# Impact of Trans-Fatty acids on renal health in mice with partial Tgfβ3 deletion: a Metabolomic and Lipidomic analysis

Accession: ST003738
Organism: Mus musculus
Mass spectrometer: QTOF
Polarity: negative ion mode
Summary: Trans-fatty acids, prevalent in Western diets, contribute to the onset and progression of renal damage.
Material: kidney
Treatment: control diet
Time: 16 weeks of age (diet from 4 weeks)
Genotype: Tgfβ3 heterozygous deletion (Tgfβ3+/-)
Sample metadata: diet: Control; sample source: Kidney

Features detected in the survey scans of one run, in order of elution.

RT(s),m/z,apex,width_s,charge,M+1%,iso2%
22,292.982,1.1e3,10,-,-,-
24,221.975,1.2e3,5,-,-,-
28,180.916,1.7e3,20,-,-,-
28,151.889,1.1e3,15,-,-,-
31,152.994,9.6e2,11,-,-,-
34,151.893,8.8e2,7,-,-,-
35,253.920,1.6e3,15,-,-,-
35,132.905,9.8e2,19,-,-,-
36,172.867,2.4e3,4,-,-,-
36,288.937,1.8e3,4,-,-,-
36,94.917,1.7e3,5,-,-,-
36,322.884,1.5e3,5,-,-,-
36,138.907,1.4e3,7,-,-,-
36,134.915,9.7e2,9,-,-,-
36,98.938,9.1e2,5,-,-,-
37,100.953,3.8e3,5,-,-,-
37,263.866,3.7e3,5,-,-,-
37,144.943,3.5e3,5,-,-,-
37,130.888,3.2e3,4,-,-,-
37,132.959,3.1e3,6,-,-,-
37,607.040,2.9e3,5,-,-,-
37,305.862,2.1e3,6,-,-,-
37,70.999,2.1e3,4,-,-,-
37,188.934,2.0e3,7,-,-,-
37,215.866,1.9e3,6,-,-,-
37,236.951,1.9e3,23,-,-,-
37,57.951,1.6e3,5,-,-,-
37,57.962,1.6e3,4,-,-,-
37,56.964,1.6e3,4,-,-,-
37,86.954,1.4e3,3,-,-,-
37,132.941,1.3e3,6,-,-,-
37,144.868,1.3e3,4,-,-,-
37,518.039,1.2e3,5,-,-,-
37,457.788,1.0e3,5,-,-,-
38,413.003,2.6e3,7,1,43,-
38,104.929,2.5e3,6,-,-,-
38,680.059,2.4e3,5,-,-,-
38,369.013,2.1e3,5,-,-,-
38,386.983,2.1e3,5,-,-,-
38,375.845,1.5e3,5,-,-,-
